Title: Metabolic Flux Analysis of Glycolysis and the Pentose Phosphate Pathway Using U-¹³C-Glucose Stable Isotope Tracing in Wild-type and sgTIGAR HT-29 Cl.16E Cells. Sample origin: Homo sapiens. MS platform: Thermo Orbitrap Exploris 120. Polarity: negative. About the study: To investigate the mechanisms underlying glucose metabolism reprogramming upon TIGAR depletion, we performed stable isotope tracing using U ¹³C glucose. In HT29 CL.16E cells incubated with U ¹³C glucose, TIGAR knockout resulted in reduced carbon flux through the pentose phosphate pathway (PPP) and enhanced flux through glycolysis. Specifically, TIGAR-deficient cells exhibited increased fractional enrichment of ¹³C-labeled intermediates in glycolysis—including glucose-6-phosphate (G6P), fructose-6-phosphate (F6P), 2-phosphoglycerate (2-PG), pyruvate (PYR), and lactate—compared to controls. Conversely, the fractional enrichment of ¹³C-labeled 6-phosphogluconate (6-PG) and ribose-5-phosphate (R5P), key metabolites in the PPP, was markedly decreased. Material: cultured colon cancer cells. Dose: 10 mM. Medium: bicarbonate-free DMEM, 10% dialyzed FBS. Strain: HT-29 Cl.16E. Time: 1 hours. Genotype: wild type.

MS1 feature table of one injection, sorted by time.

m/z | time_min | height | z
220.0075 | 4.10 | 2.0e6 | 1
293.0491 | 4.10 | 4.9e5 | 1
130.0622 | 4.10 | 4.4e5 | -
79.9572 | 4.10 | 2.4e5 | -
293.0215 | 4.10 | 2.1e5 | -
126.0032 | 4.10 | 7.8e5 | -
298.0005 | 4.10 | 2.8e5 | -
112.9856 | 4.11 | 5.3e5 | -
300.0395 | 4.11 | 4.8e5 | -
224.9589 | 4.11 | 3.0e5 | -
347.0750 | 4.11 | 2.3e5 | -
136.0332 | 4.11 | 9.8e5 | -
293.0328 | 4.11 | 3.4e5 | -
126.0117 | 4.11 | 3.0e5 | -
217.9524 | 4.11 | 2.9e5 | -
118.9926 | 4.11 | 2.2e5 | -
596.9450 | 4.11 | 1.9e5 | -
139.0433 | 4.11 | 1.6e6 | -
117.0194 | 4.11 | 8.3e5 | -
255.2330 | 4.11 | 7.8e5 | -
92.0345 | 4.11 | 4.8e5 | -
580.9710 | 4.11 | 4.1e5 | -
433.9744 | 4.11 | 2.6e5 | -
587.0259 | 4.11 | 2.4e5 | -
158.9391 | 4.11 | 2.2e5 | -
440.0293 | 4.11 | 1.9e5 | -
128.0354 | 4.12 | 1.8e6 | -
436.1131 | 4.12 | 1.7e6 | -
418.0007 | 4.12 | 9.4e5 | -
74.0248 | 4.12 | 6.9e5 | -
564.9975 | 4.12 | 6.6e5 | -
89.0436 | 4.12 | 4.1e5 | -
116.0717 | 4.12 | 4.0e5 | -
543.0151 | 4.12 | 3.9e5 | -
249.0221 | 4.12 | 3.7e5 | -
711.9938 | 4.12 | 2.6e5 | -
727.9678 | 4.12 | 2.3e5 | -
265.0477 | 4.12 | 1.9e6 | -
125.0068 | 4.12 | 1.6e6 | -
424.0556 | 4.12 | 8.2e5 | -
85.0043 | 4.12 | 6.8e5 | -
125.0045 | 4.12 | 6.4e5 | -
272.0033 | 4.12 | 4.6e5 | -
571.0522 | 4.12 | 4.5e5 | -
210.9808 | 4.12 | 4.2e5 | -
430.1101 | 4.12 | 3.5e5 | -
284.0224 | 4.12 | 3.3e5 | -
183.9631 | 4.12 | 2.5e5 | -
577.1073 | 4.12 | 2.5e5 | -
81.9532 | 4.12 | 2.0e5 | -
241.0919 | 4.13 | 9.6e5 | -
670.0653 | 4.13 | 8.5e5 | -
181.9660 | 4.13 | 8.4e5 | -
215.0399 | 4.13 | 6.8e5 | -
506.0584 | 4.13 | 6.6e5 | -
259.0484 | 4.13 | 6.2e5 | -
500.0036 | 4.13 | 3.9e5 | -
512.1131 | 4.13 | 3.7e5 | -
119.0171 | 4.13 | 3.5e5 | -
845.0256 | 4.13 | 1.5e6 | -
112.0517 | 4.13 | 9.5e5 | -
566.0595 | 4.13 | 8.7e5 | -
359.0620 | 4.13 | 8.4e5 | -
353.0070 | 4.13 | 5.6e5 | -
580.0588 | 4.14 | 2.0e6 | -
851.0801 | 4.14 | 1.7e6 | -
763.0223 | 4.14 | 1.7e6 | -
498.0557 | 4.14 | 1.7e6 | -
416.0527 | 4.14 | 1.6e6 | -
775.1323 | 4.14 | 8.6e5 | -
933.0835 | 4.14 | 8.4e5 | -
77.5592 | 4.14 | 7.4e5 | -
611.1256 | 4.14 | 5.8e5 | -
1026.0403 | 4.14 | 1.8e6 | -
255.0567 | 4.14 | 1.7e6 | -
127.0013 | 4.14 | 1.5e6 | -
334.0497 | 4.14 | 1.3e6 | -
662.0616 | 4.15 | 1.9e6 | -
305.0367 | 4.15 | 1.8e6 | -
198.9755 | 4.15 | 1.6e6 | -
744.0647 | 4.15 | 1.5e6 | -
911.0807 | 4.15 | 1.4e6 | -
373.0104 | 4.15 | 1.8e6 | -
772.9968 | 4.15 | 1.7e6 | -
472.0370 | 4.15 | 1.5e6 | -
829.0780 | 4.15 | 1.5e6 | -
203.0741 | 4.15 | 1.4e6 | -
854.9995 | 4.15 | 1.1e6 | -
137.7588 | 4.15 | 5.3e5 | -
692.9907 | 4.15 | 1.0e6 | -
364.9787 | 4.16 | 1.8e6 | -
701.0223 | 4.16 | 1.5e6 | -
528.9847 | 4.16 | 1.2e6 | -
308.0306 | 4.16 | 8.1e5 | -
774.9944 | 4.16 | 7.0e5 | -
387.0085 | 4.16 | 2.0e6 | -
1003.5532 | 4.16 | 1.2e6 | -
106.7838 | 4.17 | 1.8e6 | -
619.0194 | 4.17 | 1.6e6 | -
446.9817 | 4.17 | 1.5e6 | -
200.9726 | 4.17 | 8.2e5 | -
606.7685 | 4.17 | 1.2e6 | -
1031.0272 | 4.17 | 1.2e6 | -
178.7610 | 4.17 | 6.2e5 | -
537.0166 | 4.18 | 1.9e6 | -
96.7570 | 4.18 | 8.1e5 | -
158.2599 | 4.18 | 6.6e5 | -
282.9757 | 4.19 | 1.6e6 | -
291.0074 | 4.19 | 1.5e6 | -
455.0136 | 4.19 | 1.3e6 | -
1043.5515 | 4.19 | 1.7e6 | 2
879.5458 | 4.19 | 1.3e6 | -
485.0033 | 4.19 | 9.8e5 | -
716.0208 | 4.19 | 9.8e5 | -
269.6756 | 4.19 | 7.1e5 | -
554.0402 | 4.20 | 1.9e6 | -
76.2561 | 4.20 | 9.6e5 | -
937.0028 | 4.20 | 7.2e5 | -
932.0266 | 4.20 | 2.0e6 | -
800.0494 | 4.20 | 1.5e6 | -
119.0543 | 4.20 | 1.2e6 | -
117.2580 | 4.20 | 6.4e5 | -
552.0218 | 4.21 | 1.1e6 | -
390.0336 | 4.21 | 1.2e6 | -
88.6722 | 4.22 | 1.1e6 | -
693.0758 | 4.23 | 1.7e6 | -
921.0493 | 4.23 | 1.3e6 | -
124.0016 | 4.25 | 1.1e6 | -
387.0425 | 4.25 | 1.9e6 | -
96.7571 | 4.25 | 8.1e5 | -
99.0063 | 4.25 | 7.6e5 | -
158.2597 | 4.25 | 4.8e5 | -
904.0084 | 4.26 | 1.8e6 | -
973.5292 | 4.26 | 1.7e6 | 2
891.0251 | 4.26 | 1.7e6 | -
551.0680 | 4.26 | 9.1e5 | -
838.0424 | 4.26 | 8.1e5 | -
387.0123 | 4.27 | 1.7e6 | -
551.0097 | 4.27 | 1.4e6 | -
809.0212 | 4.27 | 6.5e5 | -
606.7632 | 4.28 | 6.2e5 | -
223.0127 | 4.29 | 1.1e6 | -
895.0184 | 4.29 | 8.3e5 | -
932.5279 | 4.29 | 1.5e6 | -
203.0741 | 4.29 | 7.5e5 | -
692.9908 | 4.29 | 5.1e5 | -
224.0264 | 4.29 | 4.9e5 | -
591.0245 | 4.30 | 9.9e5 | -
891.5268 | 4.30 | 8.9e5 | -
716.0208 | 4.30 | 6.8e5 | -
282.9758 | 4.30 | 5.2e5 | -
387.0413 | 4.30 | 1.8e6 | -
986.0114 | 4.30 | 1.7e6 | -
822.0061 | 4.30 | 1.2e6 | -
470.0438 | 4.30 | 6.0e5 | -
209.0043 | 4.30 | 4.9e5 | -
190.0155 | 4.31 | 8.4e5 | -
436.0246 | 4.31 | 6.5e5 | -
108.0125 | 4.31 | 1.2e6 | -
518.0280 | 4.31 | 1.0e6 | -
354.0215 | 4.31 | 8.3e5 | -
263.0125 | 4.31 | 6.5e5 | -
178.7610 | 4.31 | 3.6e5 | -
387.0427 | 4.32 | 1.5e6 | -
600.0310 | 4.32 | 9.7e5 | -
764.0369 | 4.32 | 8.5e5 | -
682.0336 | 4.32 | 8.4e5 | -
305.0071 | 4.32 | 7.5e5 | -
740.0028 | 4.32 | 1.3e6 | -
455.0136 | 4.32 | 8.8e5 | -
365.0314 | 4.32 | 6.7e5 | -
568.0094 | 4.32 | 4.1e5 | -
944.5087 | 4.33 | 5.5e5 | -
305.0346 | 4.33 | 1.7e6 | -
903.5074 | 4.33 | 6.7e5 | -
823.0083 | 4.33 | 6.1e5 | -
345.0154 | 4.34 | 1.3e6 | -
977.0212 | 4.34 | 7.2e5 | -
975.6278 | 4.34 | 4.1e5 | -
427.0187 | 4.34 | 1.4e6 | -
283.0284 | 4.34 | 8.6e5 | -
650.0125 | 4.34 | 6.8e5 | -
780.0008 | 4.34 | 6.7e5 | -
370.0108 | 4.34 | 4.5e5 | -
862.0036 | 4.35 | 8.3e5 | 2
987.0138 | 4.35 | 4.5e5 | -
905.0107 | 4.35 | 4.1e5 | -
1026.0096 | 4.35 | 1.2e6 | -
308.0308 | 4.35 | 5.3e5 | -
223.0127 | 4.36 | 6.0e5 | -
933.0296 | 4.36 | 4.2e5 | -
783.0259 | 4.36 | 3.8e5 | -
529.0696 | 4.36 | 3.1e5 | -
241.0928 | 4.36 | 5.7e5 | -
732.0157 | 4.36 | 5.4e5 | -
209.0043 | 4.36 | 4.5e5 | -
446.9815 | 4.37 | 2.0e5 | -
328.9844 | 4.37 | 4.2e5 | -
956.4892 | 4.37 | 3.5e5 | -
567.0063 | 4.38 | 2.0e6 | -
